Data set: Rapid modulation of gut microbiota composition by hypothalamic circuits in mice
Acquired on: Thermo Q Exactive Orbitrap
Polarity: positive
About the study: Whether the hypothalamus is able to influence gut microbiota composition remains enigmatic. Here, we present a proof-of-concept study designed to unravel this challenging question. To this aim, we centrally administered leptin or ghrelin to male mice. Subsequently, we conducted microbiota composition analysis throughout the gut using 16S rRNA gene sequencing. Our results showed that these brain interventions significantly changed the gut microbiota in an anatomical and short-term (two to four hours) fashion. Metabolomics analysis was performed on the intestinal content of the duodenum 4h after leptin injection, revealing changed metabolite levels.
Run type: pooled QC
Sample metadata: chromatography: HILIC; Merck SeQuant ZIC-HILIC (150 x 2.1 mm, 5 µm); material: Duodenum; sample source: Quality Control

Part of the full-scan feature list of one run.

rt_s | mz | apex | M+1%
1084 | 118.0661 | 4.2e5 | -
1084 | 125.0709 | 3.5e5 | -
1084 | 275.1709 | 1.4e5 | -
1084 | 287.2437 | 1.2e5 | -
1084 | 114.0554 | 9.8e4 | -
1084 | 333.1875 | 6.6e4 | -
1084 | 226.1547 | 5.8e4 | -
1084 | 345.0775 | 5.3e4 | -
1084 | 227.1386 | 4.4e4 | -
1084 | 137.1072 | 3.8e4 | -
1088 | 170.1650 | 1.1e6 | 10
1088 | 232.1401 | 6.7e5 | -
1088 | 349.2076 | 5.7e5 | -
1088 | 291.1844 | 2.3e5 | -
1088 | 298.1481 | 1.5e5 | -
1088 | 371.1895 | 9.5e4 | -
1088 | 345.2125 | 5.6e4 | -
1091 | 305.1814 | 2.1e5 | -
1091 | 199.1428 | 1.2e5 | -
1091 | 202.1912 | 9.4e4 | -
1094 | 347.2028 | 9.2e4 | -
1094 | 611.5426 | 4.9e4 | -
1094 | 85.0761 | 3.9e4 | -
1097 | 218.1497 | 1.9e6 | 10
1097 | 240.1314 | 2.1e5 | -
1097 | 83.0802 | 1.2e5 | -
1097 | 110.0600 | 1.1e5 | -
1097 | 114.0982 | 9.4e4 | -
1097 | 289.1866 | 7.6e4 | -
1097 | 526.3608 | 6.5e4 | -
1101 | 289.1614 | 3.1e5 | -
1101 | 388.3051 | 4.2e4 | -
1101 | 351.2428 | 4.0e4 | -
1101 | 212.1392 | 3.9e4 | -
1104 | 572.2416 | 9.7e4 | -
1104 | 363.1980 | 8.0e4 | -
1104 | 123.0995 | 4.7e4 | -
1107 | 161.1284 | 1.5e6 | 6
1107 | 270.1421 | 3.5e5 | -
1107 | 144.1019 | 2.6e5 | -
